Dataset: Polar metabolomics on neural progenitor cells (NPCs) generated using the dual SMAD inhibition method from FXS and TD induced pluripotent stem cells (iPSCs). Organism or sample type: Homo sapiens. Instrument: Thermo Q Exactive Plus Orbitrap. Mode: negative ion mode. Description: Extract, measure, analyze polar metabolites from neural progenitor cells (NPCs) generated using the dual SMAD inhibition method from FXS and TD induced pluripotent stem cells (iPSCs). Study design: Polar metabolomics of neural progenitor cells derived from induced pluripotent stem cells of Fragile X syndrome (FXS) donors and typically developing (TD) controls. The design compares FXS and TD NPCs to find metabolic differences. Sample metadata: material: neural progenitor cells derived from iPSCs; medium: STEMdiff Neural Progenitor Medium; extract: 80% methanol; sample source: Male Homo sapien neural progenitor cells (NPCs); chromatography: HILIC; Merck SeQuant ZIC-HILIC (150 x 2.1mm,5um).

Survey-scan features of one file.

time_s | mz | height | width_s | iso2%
8 | 107.049 | 2.5e5 | 9 | -
9 | 117.019 | 3.8e5 | 9 | -
17 | 117.019 | 4.5e5 | 6 | -
17 | 109.051 | 1.4e5 | 4 | -
21 | 117.019 | 3.3e5 | 12 | -
22 | 107.049 | 2.8e5 | 27 | -
24 | 134.046 | 2.6e5 | 29 | -
27 | 132.029 | 1.4e5 | 7 | -
34 | 117.019 | 5.2e5 | 6 | -
34 | 107.060 | 1.8e5 | 16 | -
34 | 174.086 | 1.2e5 | 7 | -
34 | 204.052 | 1.2e5 | 6 | -
41 | 117.019 | 3.5e5 | 6 | -
45 | 94.003 | 8.5e5 | 14 | -
45 | 120.019 | 7.5e5 | 35 | -
45 | 117.019 | 6.5e5 | 13 | -
45 | 188.057 | 6.3e5 | 35 | -
45 | 97.003 | 5.0e5 | 14 | -
45 | 228.089 | 5.0e5 | 7 | -
45 | 137.046 | 4.8e5 | 14 | -
45 | 104.024 | 4.6e5 | 17 | -
45 | 218.068 | 4.3e5 | 13 | -
45 | 193.072 | 4.1e5 | 33 | -
45 | 155.035 | 3.7e5 | 35 | -
45 | 229.084 | 3.5e5 | 3 | -
45 | 224.094 | 3.3e5 | 3 | -
45 | 242.104 | 3.1e5 | 6 | -
45 | 232.084 | 2.9e5 | 16 | -
45 | 106.036 | 2.9e5 | 9 | -
45 | 170.046 | 2.8e5 | 23 | -
45 | 189.041 | 2.7e5 | 36 | -
45 | 251.105 | 2.6e5 | 8 | -
45 | 215.068 | 2.3e5 | 16 | -
45 | 119.043 | 2.1e5 | 19 | -
45 | 220.083 | 2.1e5 | 4 | -
45 | 269.116 | 2.1e5 | 3 | -
45 | 253.084 | 2.0e5 | 7 | -
45 | 174.041 | 2.0e5 | 16 | -
45 | 164.057 | 2.0e5 | 17 | -
45 | 206.068 | 2.0e5 | 14 | -
45 | 129.029 | 1.8e5 | 7 | -
45 | 83.032 | 1.8e5 | 23 | -
45 | 207.052 | 1.8e5 | 10 | -
45 | 192.041 | 1.8e5 | 17 | -
45 | 93.027 | 1.8e5 | 17 | -
45 | 234.099 | 1.7e5 | 3 | -
45 | 186.041 | 1.7e5 | 33 | -
45 | 166.025 | 1.7e5 | 20 | -
45 | 201.041 | 1.6e5 | 16 | -
45 | 125.054 | 1.6e5 | 24 | -
45 | 112.998 | 1.6e5 | 10 | -
45 | 170.071 | 1.6e5 | 29 | -
45 | 204.052 | 1.5e5 | 16 | -
45 | 174.086 | 1.5e5 | 22 | -
45 | 175.098 | 1.5e5 | 9 | -
45 | 221.067 | 1.5e5 | 6 | -
45 | 245.115 | 1.4e5 | 3 | -
45 | 192.088 | 1.4e5 | 17 | -
45 | 209.067 | 1.4e5 | 10 | -
45 | 176.093 | 1.4e5 | 20 | -
45 | 175.025 | 1.3e5 | 20 | -
45 | 167.045 | 1.3e5 | 29 | -
45 | 120.032 | 1.3e5 | 9 | -
45 | 148.014 | 1.3e5 | 14 | -
45 | 108.027 | 1.3e5 | 39 | -
45 | 181.051 | 1.3e5 | 9 | -
45 | 136.998 | 1.3e5 | 7 | -
45 | 233.068 | 1.2e5 | 3 | -
47 | 115.014 | 4.1e5 | 16 | -
47 | 72.992 | 2.3e5 | 14 | -
47 | 107.049 | 2.1e5 | 10 | -
47 | 115.002 | 1.9e5 | 40 | -
47 | 112.003 | 1.4e5 | 35 | -
48 | 138.066 | 1.1e6 | 14 | -
48 | 109.003 | 2.6e5 | 14 | -
48 | 85.003 | 2.4e5 | 14 | -
48 | 132.029 | 2.2e5 | 17 | -
50 | 124.014 | 2.2e5 | 19 | -
50 | 118.003 | 2.2e5 | 16 | -
50 | 181.072 | 1.5e5 | 22 | -
50 | 123.038 | 1.3e5 | 20 | -
54 | 76.003 | 7.6e5 | 6 | -
54 | 76.987 | 4.4e5 | 14 | -
54 | 84.019 | 4.3e5 | 14 | -
54 | 109.051 | 1.4e5 | 19 | -
55 | 134.046 | 2.0e5 | 20 | -
55 | 146.060 | 1.3e5 | 14 | -
58 | 107.049 | 2.3e5 | 9 | -
63 | 107.037 | 3.5e5 | 9 | -
64 | 163.069 | 1.3e5 | 17 | -
66 | 199.081 | 1.5e5 | 10 | -
66 | 192.088 | 1.4e5 | 37 | -
67 | 90.008 | 9.8e5 | 9 | -
67 | 158.046 | 7.6e5 | 35 | -
67 | 147.030 | 5.7e5 | 35 | -
67 | 89.013 | 5.2e5 | 33 | -
67 | 117.020 | 5.1e5 | 16 | -
67 | 199.073 | 3.9e5 | 17 | -
67 | 176.057 | 3.3e5 | 14 | -
67 | 255.100 | 2.9e5 | 26 | -
67 | 134.046 | 2.4e5 | 14 | -
67 | 212.057 | 2.3e5 | 33 | -
67 | 164.065 | 1.6e5 | 16 | -
67 | 189.088 | 1.5e5 | 32 | -
67 | 217.084 | 1.4e5 | 14 | -
67 | 197.057 | 1.4e5 | 14 | -
67 | 190.081 | 1.4e5 | 10 | -
67 | 176.065 | 1.4e5 | 29 | -
67 | 154.025 | 1.4e5 | 33 | -
67 | 120.032 | 1.3e5 | 14 | -
67 | 214.109 | 1.3e5 | 7 | -
67 | 126.066 | 1.3e5 | 12 | -
68 | 85.003 | 1.6e5 | 9 | -
68 | 122.023 | 1.4e5 | 9 | -
73 | 91.039 | 1.4e5 | 95 | -
77 | 106.036 | 1.5e5 | 16 | -
78 | 117.019 | 3.2e5 | 7 | -
80 | 217.084 | 1.3e5 | 22 | -
83 | 103.998 | 1.4e5 | 58 | -
86 | 117.020 | 3.3e5 | 7 | -
90 | 225.089 | 7.2e5 | 7 | -
90 | 117.019 | 5.1e5 | 6 | -
90 | 148.062 | 4.0e5 | 10 | -
90 | 243.100 | 3.9e5 | 7 | -
90 | 223.073 | 3.0e5 | 3 | -
90 | 232.084 | 2.8e5 | 6 | -
90 | 227.105 | 2.7e5 | 7 | -
90 | 242.104 | 2.5e5 | 7 | -
90 | 230.068 | 2.4e5 | 7 | -
90 | 170.046 | 2.4e5 | 22 | -
90 | 224.094 | 2.4e5 | 7 | -
90 | 146.046 | 2.3e5 | 22 | -
90 | 187.073 | 2.3e5 | 22 | -
90 | 182.056 | 2.0e5 | 12 | -
90 | 269.116 | 1.9e5 | 3 | -
90 | 204.052 | 1.9e5 | 12 | -
90 | 214.109 | 1.8e5 | 12 | -
90 | 220.084 | 1.7e5 | 3 | -
90 | 92.013 | 1.6e5 | 22 | -
90 | 186.041 | 1.6e5 | 23 | -
90 | 112.003 | 1.6e5 | 13 | -
90 | 221.068 | 1.6e5 | 3 | -
90 | 271.095 | 1.5e5 | 3 | -
90 | 148.070 | 1.4e5 | 25 | -
90 | 166.025 | 1.4e5 | 22 | -
90 | 181.072 | 1.4e5 | 23 | -
90 | 245.079 | 1.3e5 | 7 | -
90 | 181.051 | 1.3e5 | 10 | -
90 | 160.087 | 1.2e5 | 14 | -
90 | 186.067 | 1.2e5 | 6 | -
90 | 109.051 | 1.2e5 | 12 | -
93 | 172.051 | 2.0e5 | 14 | -
93 | 215.068 | 1.5e5 | 23 | -
94 | 106.036 | 1.9e5 | 23 | -
94 | 189.089 | 1.6e5 | 12 | -
94 | 194.056 | 1.5e5 | 10 | -
94 | 176.093 | 1.3e5 | 12 | -
94 | 195.052 | 1.3e5 | 10 | -
94 | 188.065 | 1.3e5 | 10 | -
106 | 182.963 | 1.4e5 | 72 | -
109 | 100.998 | 8.7e5 | 6 | -
109 | 225.089 | 6.9e5 | 11 | -
109 | 747.519 | 4.1e5 | 9 | -
109 | 230.104 | 3.6e5 | 6 | -
109 | 771.519 | 2.9e5 | 9 | -
109 | 745.503 | 2.7e5 | 10 | -
109 | 182.046 | 2.3e5 | 16 | -
109 | 123.030 | 2.3e5 | 13 | -
109 | 109.003 | 2.2e5 | 7 | -
109 | 799.550 | 2.1e5 | 9 | -
109 | 119.035 | 2.1e5 | 14 | -
109 | 118.003 | 2.0e5 | 9 | -
109 | 121.003 | 2.0e5 | 14 | -
109 | 144.019 | 1.9e5 | 14 | -
109 | 197.082 | 1.8e5 | 16 | -
109 | 178.072 | 1.7e5 | 14 | -
109 | 186.041 | 1.6e5 | 14 | -
109 | 176.093 | 1.6e5 | 4 | -
109 | 149.071 | 1.5e5 | 10 | -
109 | 164.057 | 1.5e5 | 9 | -
109 | 216.052 | 1.5e5 | 13 | -
109 | 182.056 | 1.5e5 | 11 | -
109 | 214.109 | 1.4e5 | 14 | -
109 | 192.077 | 1.4e5 | 17 | -
109 | 217.084 | 1.3e5 | 9 | -
109 | 119.048 | 1.3e5 | 13 | -
109 | 134.054 | 1.2e5 | 13 | -
112 | 786.530 | 1.1e6 | 9 | -
112 | 788.545 | 1.0e6 | 10 | -
112 | 887.566 | 9.4e5 | 9 | 24
112 | 885.551 | 8.1e5 | 9 | -
112 | 861.551 | 5.0e5 | 10 | -
112 | 760.514 | 3.3e5 | 9 | -
112 | 812.545 | 3.2e5 | 9 | -
112 | 814.561 | 2.2e5 | 9 | -
112 | 883.535 | 2.0e5 | 9 | -
112 | 859.534 | 1.6e5 | 9 | -
112 | 393.769 | 4.0e5 | 9 | -
113 | 748.528 | 5.0e5 | 13 | -
113 | 392.761 | 4.9e5 | 11 | -
113 | 766.533 | 3.7e5 | 19 | -
113 | 429.374 | 3.6e5 | 7 | -
113 | 485.283 | 2.5e5 | 9 | -
113 | 764.524 | 2.3e5 | 10 | -
113 | 833.519 | 1.6e5 | 7 | -
115 | 740.525 | 3.8e5 | 17 | -
115 | 750.545 | 3.1e5 | 26 | -
115 | 722.514 | 2.6e5 | 16 | -
115 | 536.505 | 1.7e5 | 11 | -
115 | 313.079 | 1.6e5 | 13 | -
115 | 596.334 | 1.4e5 | 11 | -
116 | 281.249 | 5.9e5 | 48 | 4
116 | 447.134 | 3.6e5 | 9 | -
116 | 117.019 | 2.8e5 | 6 | -
117 | 714.509 | 5.7e5 | 17 | -
117 | 239.059 | 3.7e5 | 16 | -
117 | 253.217 | 1.9e5 | 47 | -
117 | 741.528 | 1.8e5 | 14 | -
117 | 269.131 | 1.4e5 | 7 | -
117 | 269.212 | 1.4e5 | 20 | -
118 | 249.153 | 1.6e5 | 6 | -
119 | 671.466 | 3.1e5 | 19 | -
119 | 724.529 | 1.9e5 | 23 | -
119 | 236.096 | 1.9e5 | 7 | -
119 | 223.028 | 1.7e5 | 16 | -
119 | 768.556 | 1.7e5 | 21 | -
119 | 698.513 | 1.7e5 | 16 | -
120 | 221.154 | 6.1e5 | 10 | -
120 | 844.571 | 4.7e5 | 16 | -
120 | 716.524 | 3.8e5 | 30 | -
120 | 822.579 | 3.7e5 | 31 | -
120 | 790.523 | 3.2e5 | 13 | -
120 | 263.165 | 2.6e5 | 8 | -
120 | 645.451 | 2.4e5 | 16 | -
120 | 279.124 | 2.3e5 | 9 | -
120 | 715.512 | 2.3e5 | 17 | -
120 | 255.160 | 1.9e5 | 9 | -
120 | 220.083 | 1.7e5 | 19 | -
120 | 816.540 | 1.6e5 | 14 | -
120 | 271.155 | 1.6e5 | 9 | -
120 | 236.105 | 1.5e5 | 16 | -
120 | 274.048 | 1.4e5 | 9 | -
120 | 283.155 | 1.4e5 | 14 | -
120 | 267.197 | 1.3e5 | 9 | -
121 | 672.470 | 1.5e5 | 20 | -
121 | 549.104 | 1.2e5 | 9 | -
122 | 205.159 | 9.2e5 | 14 | -
122 | 411.239 | 5.8e5 | 10 | -
122 | 199.170 | 4.8e5 | 13 | -
122 | 117.019 | 4.6e5 | 6 | -
122 | 269.139 | 4.2e5 | 9 | -
122 | 143.035 | 2.4e5 | 6 | -
122 | 155.035 | 2.3e5 | 4 | -
122 | 189.041 | 2.2e5 | 4 | -
122 | 265.181 | 1.8e5 | 11 | -
122 | 217.073 | 1.7e5 | 6 | -
122 | 131.043 | 1.6e5 | 17 | -
122 | 92.013 | 1.5e5 | 17 | -
122 | 307.155 | 1.4e5 | 11 | -
122 | 244.137 | 1.3e5 | 6 | -
122 | 401.088 | 2.8e5 | 7 | -
122 | 297.171 | 1.6e5 | 12 | -
123 | 427.234 | 4.1e5 | 9 | -
123 | 726.545 | 3.0e5 | 34 | -
125 | 171.138 | 4.7e5 | 11 | -
125 | 362.172 | 3.4e5 | 7 | -
125 | 327.181 | 3.3e5 | 10 | -
125 | 325.166 | 2.6e5 | 16 | -
125 | 211.133 | 2.0e5 | 7 | -
125 | 673.481 | 3.6e5 | 26 | -
126 | 763.561 | 8.7e5 | 21 | -
126 | 848.599 | 4.1e5 | 31 | -
126 | 806.592 | 1.5e5 | 17 | -
126 | 767.530 | 1.3e5 | 7 | -
126 | 253.144 | 2.8e5 | 11 | -
126 | 522.284 | 1.9e5 | 11 | -
127 | 794.554 | 4.0e5 | 28 | -
127 | 699.497 | 2.7e5 | 26 | -
127 | 123.066 | 1.9e5 | 14 | -
127 | 249.149 | 1.8e5 | 17 | -
127 | 152.082 | 1.6e5 | 17 | -
127 | 194.056 | 1.6e5 | 13 | -
127 | 674.485 | 1.5e5 | 28 | -
127 | 174.041 | 1.4e5 | 8 | -
127 | 188.082 | 1.4e5 | 7 | -
127 | 214.109 | 1.4e5 | 10 | -
128 | 329.190 | 3.1e5 | 7 | -
129 | 165.040 | 7.2e5 | 11 | -
129 | 616.471 | 5.2e5 | 18 | -
129 | 117.019 | 4.4e5 | 7 | -
129 | 700.529 | 3.5e5 | 33 | -
129 | 132.029 | 1.8e5 | 6 | -
129 | 480.310 | 1.7e5 | 12 | -
129 | 178.072 | 1.6e5 | 11 | -
129 | 83.032 | 1.6e5 | 16 | -
129 | 118.003 | 1.5e5 | 6 | -
129 | 727.550 | 1.4e5 | 21 | -
129 | 176.065 | 1.4e5 | 10 | -
129 | 195.052 | 1.2e5 | 11 | -
129 | 112.003 | 1.2e5 | 11 | -
129 | 464.315 | 1.3e5 | 13 | -
129 | 429.250 | 1.3e5 | 13 | -
130 | 76.003 | 4.7e5 | 7 | -
130 | 100.998 | 2.9e5 | 7 | -
130 | 462.299 | 2.5e5 | 11 | -
130 | 106.043 | 2.3e5 | 10 | -
130 | 85.003 | 1.8e5 | 7 | -
130 | 765.573 | 1.7e5 | 26 | -
130 | 204.052 | 1.7e5 | 8 | -
130 | 849.605 | 1.7e5 | 26 | -
130 | 805.445 | 1.5e5 | 8 | -
130 | 189.089 | 1.3e5 | 6 | -
130 | 478.294 | 5.0e5 | 11 | -
130 | 582.342 | 1.6e5 | 12 | -
132 | 744.551 | 3.0e5 | 31 | -
132 | 436.283 | 1.7e5 | 11 | -
132 | 214.099 | 1.4e5 | 7 | -
132 | 761.419 | 1.4e5 | 8 | -
132 | 182.963 | 1.4e5 | 14 | -
133 | 177.091 | 4.2e5 | 8 | -
133 | 144.110 | 3.0e5 | 10 | -
133 | 556.326 | 2.0e5 | 12 | -
133 | 795.559 | 1.5e5 | 10 | -
134 | 211.097 | 3.9e5 | 8 | -
134 | 143.070 | 1.3e5 | 6 | -
136 | 213.113 | 4.4e5 | 8 | -
136 | 107.049 | 3.1e5 | 132 | -
136 | 167.107 | 2.4e5 | 7 | -
136 | 91.039 | 1.3e5 | 11 | -
137 | 199.115 | 2.5e5 | 10 | -
137 | 791.593 | 1.4e5 | 10 | -
138 | 242.176 | 6.3e5 | 7 | -
139 | 107.036 | 4.3e5 | 7 | -
139 | 752.561 | 2.0e5 | 40 | -
139 | 701.533 | 1.4e5 | 18 | -
140 | 214.109 | 1.6e5 | 11 | -
140 | 201.041 | 1.4e5 | 17 | -
140 | 207.052 | 1.3e5 | 17 | -
142 | 129.091 | 5.5e5 | 13 | -
142 | 73.015 | 2.3e5 | 67 | -
142 | 112.003 | 1.8e5 | 13 | -
143 | 171.102 | 3.0e5 | 14 | -
143 | 132.029 | 2.1e5 | 11 | -
143 | 154.025 | 1.6e5 | 13 | -
143 | 112.998 | 1.3e5 | 10 | -
143 | 281.103 | 1.3e5 | 6 | -
144 | 873.671 | 2.0e5 | 20 | -
145 | 285.126 | 3.9e5 | 6 | -
146 | 149.060 | 3.1e5 | 6 | -
146 | 157.086 | 2.8e5 | 9 | -
146 | 134.046 | 2.7e5 | 83 | -
146 | 378.171 | 1.3e5 | 6 | -
146 | 603.262 | 3.7e5 | 4 | -
146 | 319.116 | 2.1e5 | 6 | -
146 | 556.234 | 1.9e5 | 4 | -
146 | 273.128 | 1.5e5 | 4 | -
147 | 236.092 | 9.8e5 | 4 | -
147 | 202.108 | 8.6e5 | 6 | -
147 | 112.984 | 5.6e5 | 13 | -
147 | 606.234 | 3.3e5 | 4 | -
147 | 213.963 | 2.4e5 | 11 | -
147 | 178.026 | 1.9e5 | 9 | -
147 | 220.083 | 1.8e5 | 9 | -
147 | 313.129 | 1.7e5 | 4 | -
147 | 190.081 | 1.5e5 | 11 | -
147 | 235.073 | 1.5e5 | 11 | -
147 | 160.087 | 1.4e5 | 16 | -
147 | 120.032 | 1.4e5 | 16 | -
147 | 165.066 | 1.4e5 | 11 | -
147 | 415.067 | 1.3e5 | 6 | -
147 | 134.058 | 1.3e5 | 6 | -
147 | 548.192 | 1.8e5 | 7 | -
147 | 333.111 | 1.5e5 | 7 | 36
147 | 238.127 | 1.4e5 | 24 | -
149 | 115.002 | 1.8e5 | 60 | -
149 | 215.104 | 1.4e5 | 46 | -
149 | 199.081 | 1.3e5 | 20 | -
150 | 163.025 | 1.4e5 | 10 | -
150 | 176.093 | 1.3e5 | 18 | -
150 | 167.045 | 1.3e5 | 16 | -
150 | 110.071 | 1.3e5 | 31 | -
150 | 181.051 | 1.2e5 | 19 | -
151 | 117.019 | 5.5e5 | 23 | -
151 | 228.089 | 5.5e5 | 28 | -
151 | 132.029 | 2.0e5 | 11 | -
151 | 206.068 | 1.8e5 | 19 | -
151 | 176.065 | 1.8e5 | 27 | -
151 | 154.025 | 1.4e5 | 17 | -
151 | 148.070 | 1.3e5 | 26 | -
153 | 172.990 | 8.3e5 | 9 | -
153 | 102.055 | 1.6e5 | 100 | -
154 | 233.096 | 2.6e5 | 40 | -
154 | 96.968 | 1.9e5 | 31 | -
154 | 130.086 | 1.4e5 | 53 | -
155 | 357.062 | 1.8e5 | 15 | -
156 | 171.011 | 2.5e5 | 11 | -
156 | 180.033 | 1.5e5 | 10 | -
157 | 149.000 | 9.6e5 | 11 | -
163 | 482.349 | 2.2e5 | 25 | -
163 | 134.046 | 2.2e5 | 6 | -
